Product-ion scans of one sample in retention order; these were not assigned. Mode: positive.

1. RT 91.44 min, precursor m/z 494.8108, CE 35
short (up to 5%):
329.118, 377.276, 471.126, 430.835, 464.105, 471.923, 466.060, 327.033, 228.929, 367.420
medium (5 to 30%):
476.933, 476.030, 352.225, 478.751
tall (over 30%):
453.895

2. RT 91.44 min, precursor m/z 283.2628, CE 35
short (up to 5%):
238.905, 266.163, 121.104, 177.180, 107.080, 194.913
medium (5 to 30%):
100.954, 225.064, 241.225, 135.112, 262.927, 149.078, 114.987, 197.219, 211.108, 165.155
tall (over 30%):
265.215, 247.291

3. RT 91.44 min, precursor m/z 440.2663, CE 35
medium (5 to 30%):
279.132, 404.754, 402.983, 238.950, 161.125, 255.187, 346.217, 143.145, 307.020, 365.827, 130.901, 253.991, 275.266, 381.704
tall (over 30%):
422.192, 394.156, 421.279, 405.385

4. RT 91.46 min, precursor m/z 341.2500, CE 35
short (up to 5%):
248.905, 154.955, 307.262, 311.717, 301.343, 137.004
tall (over 30%):
325.286

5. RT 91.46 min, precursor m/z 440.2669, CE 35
short (up to 5%):
423.497, 183.075, 404.785
medium (5 to 30%):
421.370, 409.257, 361.907, 210.969, 167.176, 327.394, 159.024, 322.341, 284.126, 235.218, 391.252, 360.139, 199.028, 267.200
tall (over 30%):
422.177

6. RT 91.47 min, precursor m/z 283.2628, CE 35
short (up to 5%):
205.204, 96.995, 223.180, 155.047
medium (5 to 30%):
134.961, 149.062, 241.854, 239.005, 163.190, 177.133, 95.095, 164.966, 121.029, 169.158, 266.293
tall (over 30%):
265.281, 247.134, 225.144

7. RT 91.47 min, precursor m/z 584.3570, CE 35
medium (5 to 30%):
566.698, 463.315
tall (over 30%):
567.363

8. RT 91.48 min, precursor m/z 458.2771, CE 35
medium (5 to 30%):
417.236, 314.214, 423.308, 436.986, 219.157, 441.320, 290.143, 340.826, 346.965, 390.793, 263.180, 371.423, 240.231, 300.151
tall (over 30%):
439.973, 428.469, 412.156, 440.695

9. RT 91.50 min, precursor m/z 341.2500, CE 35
short (up to 5%):
249.126, 122.903
medium (5 to 30%):
301.204, 307.206
tall (over 30%):
325.356

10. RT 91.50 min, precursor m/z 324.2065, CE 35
short (up to 5%):
212.136
tall (over 30%):
268.193

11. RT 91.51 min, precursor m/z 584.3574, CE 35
short (up to 5%):
389.120, 518.981, 418.986
medium (5 to 30%):
463.190
tall (over 30%):
567.256

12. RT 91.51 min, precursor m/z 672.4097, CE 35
short (up to 5%):
373.141, 626.544, 636.742, 567.127
medium (5 to 30%):
551.265, 653.778
tall (over 30%):
655.279

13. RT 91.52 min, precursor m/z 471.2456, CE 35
short (up to 5%):
422.252, 328.151, 453.397, 323.349, 425.340, 299.006, 314.347, 400.385, 207.092
medium (5 to 30%):
217.981, 447.735, 415.048
tall (over 30%):
430.183

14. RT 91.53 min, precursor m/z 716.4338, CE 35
short (up to 5%):
655.107, 401.296, 463.087, 680.916, 397.194, 593.226, 373.438, 584.110, 680.239
medium (5 to 30%):
595.283, 611.650, 417.049
tall (over 30%):
699.202

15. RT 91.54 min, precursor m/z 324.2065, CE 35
tall (over 30%):
268.206

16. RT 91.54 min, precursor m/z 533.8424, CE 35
medium (5 to 30%):
519.928, 332.153, 342.317, 484.321, 427.075, 530.828, 531.670, 198.236, 353.209, 212.789, 488.678, 475.221, 449.486, 465.230
tall (over 30%):
515.394, 516.436, 497.380, 376.341

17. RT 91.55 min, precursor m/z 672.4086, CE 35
short (up to 5%):
611.457, 653.643, 417.330, 311.320, 579.916
medium (5 to 30%):
551.411
tall (over 30%):
655.242

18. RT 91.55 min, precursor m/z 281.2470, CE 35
short (up to 5%):
243.235, 95.038, 137.024, 108.992, 134.933
medium (5 to 30%):
183.074, 168.888, 199.143, 205.004, 220.973, 160.970, 223.169, 188.987, 250.133, 155.098
tall (over 30%):
263.303, 245.279, 239.263

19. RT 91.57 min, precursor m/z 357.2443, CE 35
short (up to 5%):
187.025, 247.127, 310.210, 345.030, 323.241
medium (5 to 30%):
265.184
tall (over 30%):
341.327

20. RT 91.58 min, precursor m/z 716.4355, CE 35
short (up to 5%):
224.993, 655.361, 637.683, 416.794, 680.986, 611.263, 310.020
medium (5 to 30%):
649.512, 706.767, 698.238, 680.244, 383.398, 456.127, 401.114, 713.568, 636.472
tall (over 30%):
699.383, 595.060

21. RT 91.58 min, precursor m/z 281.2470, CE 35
short (up to 5%):
150.988, 165.112, 155.120, 161.009
medium (5 to 30%):
168.975, 183.149, 220.990, 205.107, 123.040, 189.130, 95.029, 121.075, 219.224, 175.126, 96.982
tall (over 30%):
263.201, 245.255, 239.220

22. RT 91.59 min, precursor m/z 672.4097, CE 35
short (up to 5%):
550.886, 653.269
medium (5 to 30%):
551.529
tall (over 30%):
655.279

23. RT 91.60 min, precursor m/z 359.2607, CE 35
short (up to 5%):
186.923, 247.274, 323.084
medium (5 to 30%):
251.167, 265.264, 315.307
tall (over 30%):
341.306

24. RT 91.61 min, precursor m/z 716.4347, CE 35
short (up to 5%):
416.986, 655.214, 612.554, 486.117, 373.074, 461.369, 491.562, 653.994
medium (5 to 30%):
595.230, 697.935
tall (over 30%):
699.362

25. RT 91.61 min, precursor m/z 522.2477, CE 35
medium (5 to 30%):
385.013, 398.925, 466.561, 503.453, 453.153, 372.343, 399.921, 328.188, 357.214
tall (over 30%):
504.694, 505.349

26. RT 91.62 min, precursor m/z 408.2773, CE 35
medium (5 to 30%):
287.195, 359.330, 358.653, 343.212, 355.175, 200.999, 318.749, 377.224, 335.921, 266.075, 367.176
tall (over 30%):
390.307, 391.187, 265.197, 341.323, 372.946, 183.010, 331.267

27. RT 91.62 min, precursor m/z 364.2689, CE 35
medium (5 to 30%):
292.336, 315.365, 177.219, 173.190, 297.197, 159.036, 334.921, 151.069, 321.041, 276.904, 334.112
tall (over 30%):
346.150, 328.883, 183.205, 319.936, 323.332, 318.665, 346.935

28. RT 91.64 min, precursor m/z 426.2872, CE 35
short (up to 5%):
227.842
medium (5 to 30%):
175.139, 398.279, 417.298, 377.450, 314.088, 382.414, 237.237, 339.330, 296.092, 342.005, 332.265, 376.375, 381.367, 263.993, 215.273, 157.003
tall (over 30%):
408.211

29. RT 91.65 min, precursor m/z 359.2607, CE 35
short (up to 5%):
314.801, 135.122, 133.022
medium (5 to 30%):
265.198, 323.318
tall (over 30%):
341.291

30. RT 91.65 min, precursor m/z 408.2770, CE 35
medium (5 to 30%):
359.077, 340.725, 343.206, 398.691, 355.302, 364.219, 218.076, 341.394, 160.827, 182.840, 285.338, 207.062, 365.335, 155.125, 118.999
tall (over 30%):
390.321, 318.904, 391.237

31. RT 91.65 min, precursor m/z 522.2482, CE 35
short (up to 5%):
297.729, 459.004, 518.932, 486.937, 211.904, 439.198, 338.246
medium (5 to 30%):
503.515, 505.770
tall (over 30%):
505.067

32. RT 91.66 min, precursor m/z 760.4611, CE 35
short (up to 5%):
447.150, 484.518, 595.318, 427.813, 415.247, 698.991, 221.232
medium (5 to 30%):
303.296, 417.256, 429.418, 551.382, 373.354, 271.139
tall (over 30%):
743.235, 639.438

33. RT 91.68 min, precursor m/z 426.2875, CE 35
medium (5 to 30%):
409.290, 385.199, 380.382, 337.934, 266.217, 298.820, 296.090, 269.282, 153.067, 258.010, 199.217, 312.319, 397.327, 356.708, 398.383, 163.181
tall (over 30%):
408.356, 407.695

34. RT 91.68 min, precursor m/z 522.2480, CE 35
short (up to 5%):
369.457, 494.375, 439.272, 486.402, 406.439, 363.433, 507.305, 450.223
medium (5 to 30%):
448.771, 487.157
tall (over 30%):
505.308, 504.610

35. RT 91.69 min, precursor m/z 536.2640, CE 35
short (up to 5%):
265.304, 524.298, 263.030, 518.839, 381.142
medium (5 to 30%):
399.204
tall (over 30%):
505.254

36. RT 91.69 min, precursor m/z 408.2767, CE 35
medium (5 to 30%):
341.370, 286.795, 343.083, 311.320, 366.759, 251.123, 155.061, 391.015, 380.202, 166.895, 373.276, 257.053, 381.156, 172.946, 159.002
tall (over 30%):
318.883, 390.283, 359.190

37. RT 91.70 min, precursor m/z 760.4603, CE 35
short (up to 5%):
621.335, 373.225, 357.266, 731.173, 445.107, 655.424, 311.071, 518.803, 396.961
medium (5 to 30%):
639.323, 741.848, 417.194, 699.536
tall (over 30%):
743.252

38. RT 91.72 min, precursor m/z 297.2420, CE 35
short (up to 5%):
243.260, 261.310, 233.074, 138.990, 255.235, 203.132, 153.052, 213.104
medium (5 to 30%):
197.078, 239.118, 221.264, 237.245, 225.108
tall (over 30%):
279.274

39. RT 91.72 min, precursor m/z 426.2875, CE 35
medium (5 to 30%):
407.273, 409.253, 395.277, 284.122, 364.668, 376.360, 381.257, 364.051, 389.836, 198.956, 339.400, 397.868, 185.076, 211.258
tall (over 30%):
407.947, 380.331, 391.237, 374.866

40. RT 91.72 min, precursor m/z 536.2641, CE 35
short (up to 5%):
383.148, 244.793, 263.094, 520.188, 527.547
medium (5 to 30%):
385.325, 265.221, 399.068
tall (over 30%):
505.124

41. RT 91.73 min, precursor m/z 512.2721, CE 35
medium (5 to 30%):
501.024, 354.895, 510.223, 267.262, 375.994
tall (over 30%):
495.133, 494.044, 452.281, 465.971, 312.078, 470.709, 249.303, 397.472, 340.274, 466.698, 309.262, 481.516, 427.775

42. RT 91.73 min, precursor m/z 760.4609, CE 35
short (up to 5%):
489.486, 535.712, 461.035, 223.234, 611.717, 221.245
medium (5 to 30%):
639.248, 373.255, 655.440, 311.194
tall (over 30%):
743.314

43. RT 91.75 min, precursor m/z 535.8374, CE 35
short (up to 5%):
399.119, 284.860, 262.914
medium (5 to 30%):
385.094, 517.435, 523.330
tall (over 30%):
505.218

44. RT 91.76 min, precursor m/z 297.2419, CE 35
short (up to 5%):
261.226, 221.055, 138.975, 255.141, 225.274, 201.176
medium (5 to 30%):
239.221, 237.195, 196.997
tall (over 30%):
279.149

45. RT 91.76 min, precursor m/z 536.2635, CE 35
short (up to 5%):
474.755, 405.232, 278.911
medium (5 to 30%):
384.957, 517.350, 503.190, 518.594, 263.040
tall (over 30%):
505.188

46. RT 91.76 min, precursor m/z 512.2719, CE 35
medium (5 to 30%):
458.265, 463.345, 189.158, 377.327, 488.766, 341.050
tall (over 30%):
424.348, 480.578, 281.159

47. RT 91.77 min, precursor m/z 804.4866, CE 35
medium (5 to 30%):
549.296, 265.020, 396.213, 683.285, 507.028, 704.165, 665.203, 251.063, 353.046, 700.076
tall (over 30%):
787.391, 373.177

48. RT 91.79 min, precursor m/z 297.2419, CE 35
short (up to 5%):
255.235, 108.965, 253.171, 193.072, 189.104, 139.023, 233.238
medium (5 to 30%):
237.238, 239.209, 196.986, 221.185, 261.247
tall (over 30%):
279.284

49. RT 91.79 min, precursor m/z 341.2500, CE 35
short (up to 5%):
169.154, 172.962, 142.951, 157.098, 295.234, 197.038
medium (5 to 30%):
305.339
tall (over 30%):
323.272

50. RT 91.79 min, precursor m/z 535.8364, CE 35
short (up to 5%):
385.232, 461.879, 451.258, 281.090, 262.970, 487.486, 400.485, 392.089
medium (5 to 30%):
517.559, 399.094, 529.268, 383.287
tall (over 30%):
505.211

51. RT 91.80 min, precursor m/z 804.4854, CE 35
short (up to 5%):
415.485, 743.414, 311.154, 328.285, 357.128, 745.292, 401.437, 699.502, 445.008, 420.314, 495.600, 307.135
medium (5 to 30%):
683.394, 373.417, 740.187, 786.762, 605.465
tall (over 30%):
787.403

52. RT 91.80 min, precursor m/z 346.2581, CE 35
short (up to 5%):
165.052, 170.873, 191.128, 250.167
medium (5 to 30%):
181.031, 310.954, 299.709, 227.076, 149.051, 169.064, 276.107, 251.271, 329.197, 323.146, 293.220, 297.115
tall (over 30%):
328.373, 310.297

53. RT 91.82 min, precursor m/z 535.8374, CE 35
short (up to 5%):
249.137, 265.116, 245.074, 280.958, 385.061
medium (5 to 30%):
499.072, 399.144, 487.324, 517.507
tall (over 30%):
505.176

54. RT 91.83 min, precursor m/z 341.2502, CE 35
medium (5 to 30%):
141.014, 245.136, 193.002, 106.991, 295.070, 205.215
tall (over 30%):
210.986, 172.929, 247.282, 169.072, 197.173, 305.121, 183.026, 134.996, 159.111, 257.192, 120.998, 143.038

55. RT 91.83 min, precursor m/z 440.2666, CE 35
medium (5 to 30%):
404.475, 399.236, 281.041, 356.335, 391.286, 373.210, 367.914, 386.921, 295.094, 328.039, 394.120, 432.110, 339.367, 409.465
tall (over 30%):
421.816, 353.307, 277.184, 423.093

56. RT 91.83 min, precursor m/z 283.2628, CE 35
short (up to 5%):
110.949, 123.064, 151.195
medium (5 to 30%):
241.171, 225.087, 120.967, 223.189, 149.172, 266.137, 239.119, 100.977, 135.144, 263.027, 124.998, 169.031, 133.068
tall (over 30%):
265.158, 247.259

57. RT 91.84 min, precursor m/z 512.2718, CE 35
medium (5 to 30%):
209.907, 463.142, 452.504, 176.962, 315.223, 481.163, 199.129, 436.891, 358.183, 435.933, 376.064
tall (over 30%):
493.541, 495.587, 476.723, 461.232

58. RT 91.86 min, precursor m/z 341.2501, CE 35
short (up to 5%):
299.273, 173.057, 313.331, 159.005, 211.166, 142.932, 197.119
medium (5 to 30%):
305.358
tall (over 30%):
323.342

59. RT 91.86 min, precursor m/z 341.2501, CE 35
short (up to 5%):
307.298, 249.169, 159.133, 136.969, 122.950, 192.906
medium (5 to 30%):
301.287
tall (over 30%):
325.199

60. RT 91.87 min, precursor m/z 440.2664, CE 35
medium (5 to 30%):
277.105, 295.263, 346.140, 382.348, 315.214, 301.311, 363.808, 298.791, 329.923, 314.306, 285.310, 371.118, 422.501
tall (over 30%):
421.796, 387.127, 423.449, 405.105, 353.251

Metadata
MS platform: LTQ-FT (Thermo Fisher Scientific)
Run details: a blank or control run
Study: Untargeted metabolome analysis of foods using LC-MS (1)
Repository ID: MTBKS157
